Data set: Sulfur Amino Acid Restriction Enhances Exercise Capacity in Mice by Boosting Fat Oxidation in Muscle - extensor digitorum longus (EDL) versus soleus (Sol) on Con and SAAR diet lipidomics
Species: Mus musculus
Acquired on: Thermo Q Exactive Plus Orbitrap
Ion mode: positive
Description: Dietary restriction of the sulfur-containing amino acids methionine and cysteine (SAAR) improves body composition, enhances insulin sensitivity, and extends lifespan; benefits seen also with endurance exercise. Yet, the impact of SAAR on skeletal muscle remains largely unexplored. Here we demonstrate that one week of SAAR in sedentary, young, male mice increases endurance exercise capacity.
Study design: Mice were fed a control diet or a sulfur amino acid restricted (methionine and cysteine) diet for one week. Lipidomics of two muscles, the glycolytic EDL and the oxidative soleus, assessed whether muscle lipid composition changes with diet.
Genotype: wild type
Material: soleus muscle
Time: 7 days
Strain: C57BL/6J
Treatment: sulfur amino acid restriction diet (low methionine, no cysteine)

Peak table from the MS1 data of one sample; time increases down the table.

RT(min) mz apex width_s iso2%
8.89 579.426 2.5e5 9 -
8.92 409.367 6.0e5 26 -
8.92 337.252 4.3e5 12 -
8.92 333.278 3.6e5 20 -
8.92 593.385 2.5e5 9 -
8.92 526.446 2.3e5 88 -
8.94 337.191 3.9e5 9 -
8.94 355.263 3.9e5 66 -
8.96 584.473 8.6e5 14 -
8.96 557.413 2.4e5 7 -
8.99 339.325 1.6e6 13 -
8.99 323.294 1.4e6 12 -
8.99 265.195 2.7e5 10 -
8.99 311.200 2.7e5 9 -
8.99 251.179 2.5e5 14 -
8.99 399.307 2.5e5 12 -
9.01 394.352 1.1e6 12 -
9.01 442.389 1.1e6 13 -
9.01 313.214 8.8e5 16 -
9.01 251.046 6.4e5 9 -
9.01 377.325 5.1e5 13 -
9.01 337.310 3.0e5 32 -
9.01 338.269 3.0e5 10 -
9.01 315.231 2.9e5 26 -
9.01 512.467 2.8e5 17 -
9.01 535.400 1.9e5 12 -
9.04 704.436 1.6e6 9 9
9.04 371.101 1.1e6 9 15
9.04 690.457 6.3e5 12 -
9.04 709.392 4.4e5 10 -
9.04 508.472 3.5e5 23 -
9.04 298.274 2.3e5 10 -
9.04 750.442 2.1e5 9 -
9.04 537.149 2.1e5 7 -
9.04 494.456 2.0e5 26 -
9.04 582.207 1.8e5 7 -
9.06 695.412 1.8e5 12 -
9.08 540.447 1.0e6 16 -
9.08 357.278 5.6e5 22 -
9.08 426.394 4.1e5 26 -
9.08 255.231 2.7e5 14 -
9.08 822.500 1.7e5 10 -
9.11 277.213 9.0e5 9 -
9.11 835.585 2.1e5 9 -
9.11 351.250 1.7e5 16 -
9.13 341.208 3.4e5 10 -
9.13 418.331 2.0e5 9 -
9.13 297.242 1.7e5 30 -
9.16 325.213 1.0e6 12 -
9.16 333.315 3.6e5 14 -
9.16 402.336 3.3e5 16 -
9.16 324.232 2.4e5 10 -
9.16 390.336 2.2e5 27 -
9.16 337.346 2.2e5 10 -
9.16 348.289 2.1e5 14 -
9.18 362.185 1.5e6 10 -
9.18 263.237 1.4e6 27 -
9.18 546.353 8.7e5 10 -
9.18 355.281 3.3e5 10 -
9.18 427.389 3.1e5 10 -
9.18 804.489 2.4e5 12 -
9.18 379.237 2.2e5 9 -
9.18 813.572 2.1e5 12 -
9.18 964.714 2.1e5 10 -
9.20 496.420 1.3e6 14 -
9.20 420.331 1.3e6 10 -
9.20 325.310 6.3e5 16 -
9.20 425.287 4.2e5 10 -
9.20 791.559 2.8e5 10 -
9.20 282.279 2.5e5 10 -
9.20 403.305 1.7e5 20 -
9.23 421.367 8.4e5 24 -
9.23 468.441 4.2e5 24 -
9.23 280.263 3.2e5 10 -
9.23 441.224 2.9e5 122 -
9.23 920.687 2.2e5 10 -
9.23 413.208 2.1e5 7 -
9.25 315.174 9.4e5 9 -
9.25 269.247 8.5e5 9 -
9.25 337.156 3.2e5 10 -
9.25 389.268 3.1e5 10 -
9.25 769.546 3.1e5 10 -
9.28 375.323 1.7e6 10 -
9.28 259.242 9.1e5 13 -
9.28 452.446 7.1e5 10 -
9.28 370.367 7.1e5 9 -
9.28 398.399 7.0e5 9 -
9.28 363.206 3.8e5 10 -
9.28 740.551 2.5e5 20 -
9.28 440.446 2.4e5 9 -
9.28 253.158 2.4e5 7 -
9.28 345.206 1.9e5 9 -
9.28 395.351 1.8e5 55 -
9.30 299.200 1.7e6 10 -
9.30 697.645 7.6e5 10 -
9.30 379.284 5.5e5 10 -
9.30 485.289 5.3e5 9 -
9.30 747.533 4.2e5 10 -
9.30 502.316 4.0e5 9 -
9.30 300.289 3.9e5 10 -
9.30 584.394 3.7e5 9 -
9.30 253.195 3.6e5 24 -
9.30 321.182 3.6e5 9 -
9.30 876.661 3.0e5 10 -
9.30 426.430 2.3e5 9 -
9.30 401.266 2.1e5 10 -
9.30 304.263 2.0e5 9 -
9.30 311.200 2.0e5 9 -
9.32 295.263 4.7e5 37 -
9.32 457.349 1.7e5 17 -
9.35 452.394 1.4e6 14 -
9.35 405.333 1.4e6 10 -
9.35 482.324 4.9e5 11 -
9.35 725.520 4.5e5 11 -
9.35 365.341 3.9e5 17 -
9.35 482.456 3.6e5 13 -
9.35 277.252 2.7e5 68 -
9.35 425.398 2.4e5 11 -
9.35 339.300 2.3e5 10 -
9.35 347.330 2.3e5 10 -
9.35 816.718 2.3e5 13 -
9.35 762.671 1.7e5 11 -
9.37 739.595 9.7e5 16 14
9.37 440.409 8.7e5 14 -
9.37 445.365 3.5e5 16 -
9.37 696.525 3.4e5 23 -
9.37 311.255 2.1e5 9 -
9.37 428.409 2.1e5 10 -
9.37 369.347 2.0e5 10 -
9.37 386.126 1.8e5 7 -
9.37 804.718 1.7e5 10 -
9.40 510.488 1.4e6 13 -
9.40 341.304 7.2e5 11 -
9.40 277.213 5.4e5 9 -
9.40 524.503 5.3e5 14 -
9.40 522.488 3.5e5 14 -
9.40 257.190 2.9e5 16 -
9.40 405.372 2.7e5 14 -
9.40 582.457 1.9e5 10 -
9.42 720.468 1.2e6 10 -
9.42 253.252 7.7e5 10 -
9.42 496.472 7.6e5 13 -
9.42 703.507 5.2e5 10 -
9.42 832.635 3.8e5 9 -
9.42 725.424 2.6e5 10 -
9.42 552.380 2.1e5 11 -
9.42 435.383 2.0e5 18 -
9.44 465.274 6.3e5 10 -
9.44 524.467 2.9e5 25 -
9.44 518.369 2.9e5 10 -
9.44 552.498 2.2e5 21 -
9.44 495.441 1.8e5 14 -
9.44 598.489 1.7e5 8 -
9.44 471.274 1.7e5 10 -
9.47 283.205 1.6e6 10 -
9.47 323.198 7.6e5 27 -
9.47 681.494 5.7e5 10 -
9.47 386.305 2.7e5 10 -
9.47 488.269 1.8e5 8 -
9.49 637.305 8.1e5 10 -
9.49 654.332 7.4e5 10 -
9.49 307.203 5.8e5 11 -
9.49 595.375 5.4e5 8 -
9.49 347.258 4.9e5 10 -
9.49 788.609 3.9e5 11 -
9.49 325.156 3.9e5 10 -
9.49 331.164 3.5e5 8 -
9.49 437.398 2.0e5 30 -
9.49 542.478 1.8e5 60 -
9.51 408.368 9.8e5 11 -
9.51 679.417 9.8e5 10 -
9.51 315.252 5.5e5 8 -
9.51 652.499 4.4e5 20 -
9.51 475.376 3.6e5 11 -
9.51 413.323 3.6e5 10 -
9.51 347.294 3.3e5 107 -
9.51 337.234 2.8e5 10 -
9.51 806.504 2.6e5 15 -
9.51 493.425 2.2e5 17 -
9.51 538.431 2.1e5 8 -
9.51 724.409 1.9e5 8 -
9.51 659.287 1.9e5 7 -
9.54 267.210 1.3e6 11 -
9.54 376.318 6.9e5 7 -
9.54 659.481 6.6e5 10 -
9.54 354.336 5.5e5 10 -
9.54 336.326 5.4e5 10 -
9.54 391.341 5.0e5 11 -
9.54 423.214 4.9e5 31 -
9.54 345.180 4.8e5 11 -
9.54 645.389 4.7e5 7 -
9.54 278.245 3.4e5 8 -
9.54 269.190 3.3e5 17 -
9.54 580.530 3.2e5 21 -
9.54 349.271 2.7e5 14 -
9.54 838.124 2.5e5 10 -
9.54 295.205 2.4e5 10 -
9.54 417.335 1.9e5 13 -
9.56 367.357 3.4e5 11 -
9.56 554.462 2.2e5 10 -
